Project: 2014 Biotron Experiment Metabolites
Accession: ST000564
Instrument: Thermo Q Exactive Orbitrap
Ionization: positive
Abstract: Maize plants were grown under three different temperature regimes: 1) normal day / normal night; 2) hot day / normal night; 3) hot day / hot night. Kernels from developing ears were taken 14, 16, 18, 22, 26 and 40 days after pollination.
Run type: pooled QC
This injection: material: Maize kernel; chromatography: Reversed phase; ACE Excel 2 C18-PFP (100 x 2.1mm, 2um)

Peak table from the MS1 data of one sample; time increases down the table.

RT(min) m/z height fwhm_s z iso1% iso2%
16.17 83.082 5.5e4 3 - - -
16.19 83.078 7.0e4 4 - - -
16.19 83.081 2.3e5 7 - - -
16.19 84.045 1.1e5 10 - - -
16.20 407.346 5.1e4 2 - - -
16.20 567.433 4.3e4 16 - - -
16.20 544.449 2.8e5 114 - - -
16.20 434.327 1.2e5 66 - - -
16.20 846.661 4.6e4 7 - - -
16.21 86.097 2.8e5 17 - - -
16.21 98.985 8.1e4 3 - - -
16.22 101.061 7.3e4 1 - - -
16.25 126.078 6.6e4 17 - - -
16.25 337.235 6.0e4 9 - - -
16.26 315.253 2.9e5 13 - - -
16.26 255.232 5.7e4 8 - - -
16.27 89.507 2.5e5 7 - - -
16.28 83.077 7.7e4 3 - - -
16.29 98.985 8.3e4 4 - - -
16.29 316.256 7.0e4 10 - - -
16.29 443.411 4.3e4 14 - - -
16.30 89.507 2.3e5 3 - - -
16.30 83.042 1.6e5 6 - - -
16.32 83.053 1.9e5 3 - - -
16.33 94.046 4.4e4 13 - - -
16.34 98.985 8.8e4 7 - - -
16.35 127.112 1.6e5 5 - - -
16.35 422.291 6.8e4 5 - - -
16.35 427.246 5.4e4 6 - - -
16.35 83.045 9.0e4 2 - - -
16.36 89.507 2.5e5 2 - - -
16.36 430.390 8.3e4 12 1 28 -
16.38 83.053 2.2e5 4 - - -
16.39 83.041 2.3e5 13 - - -
16.39 83.045 8.7e4 2 - - -
16.39 101.045 7.0e4 6 - - -
16.39 111.520 5.5e4 16 - - -
16.39 83.049 5.1e4 2 - - -
16.39 357.301 4.4e4 4 - - -
16.40 83.080 1.9e5 4 - - -
16.41 84.045 1.0e5 9 - - -
16.41 90.507 6.3e4 24 - - -
16.42 110.522 3.5e5 88 - - -
16.42 101.060 8.6e4 13 - - -
16.42 89.507 2.7e5 5 - - -
16.43 98.513 3.6e5 44 - - -
16.44 469.408 4.3e4 20 - - -
16.45 84.045 9.7e4 4 - - -
16.45 101.044 7.4e4 11 - - -
16.46 565.427 5.6e5 162 1 37 -
16.46 86.097 2.2e5 3 - - -
16.46 126.078 9.8e4 15 - - -
16.47 456.348 5.2e4 33 - - -
16.47 85.068 4.8e4 20 - - -
16.47 98.985 7.5e4 4 - - -
16.51 83.053 2.3e5 4 - - -
16.51 98.985 6.8e4 2 - - -
16.51 452.240 2.0e5 74 1 29 -
16.51 83.045 9.8e4 2 - - -
16.52 98.985 8.9e4 2 - - -
16.52 327.326 7.6e4 14 - - -
16.53 84.045 9.9e4 6 - - -
16.53 83.077 8.4e4 2 - - -
16.54 83.081 2.1e5 3 - - -
16.54 101.099 6.6e4 6 - - -
16.55 101.061 8.6e4 4 - - -
16.56 795.572 6.8e4 11 - - -
16.58 86.097 3.6e5 6 - - -
16.58 83.080 2.0e5 2 - - -
16.58 102.034 3.4e5 14 - - -
16.58 84.045 1.0e5 3 - - -
16.59 83.081 2.3e5 3 - - -
16.61 83.041 2.5e5 2 - - -
16.61 83.045 9.2e4 4 - - -
16.62 101.061 1.1e5 4 - - -
16.62 126.078 6.7e4 3 - - -
16.62 140.118 4.3e4 6 - - -
16.62 89.507 3.0e5 7 - - -
16.62 144.113 1.2e5 77 - - -
16.63 101.098 7.9e4 6 - - -
16.63 98.985 7.7e4 6 - - -
16.63 422.291 4.8e4 6 - - -
16.65 86.097 3.9e5 11 - - -
16.65 798.094 6.1e4 4 - - -
16.66 732.609 4.4e4 8 - - -
16.67 744.554 1.5e5 87 - - -
16.67 98.985 7.2e4 3 - - -
16.68 731.607 8.6e4 106 - - -
16.68 767.577 5.6e4 5 - - -
16.68 798.598 4.4e4 11 - - -
16.69 812.614 3.3e5 127 - - -
16.69 745.595 1.6e5 136 - - -
16.69 84.045 1.3e5 5 - - -
16.69 126.078 8.4e4 7 - - -
16.69 735.574 5.9e4 9 - - -
16.70 186.186 4.6e4 10 - - -
16.71 119.061 9.6e4 74 - - -
16.71 84.045 1.1e5 2 - - -
16.71 101.045 1.0e5 8 - - -
16.72 83.077 1.2e5 3 - - -
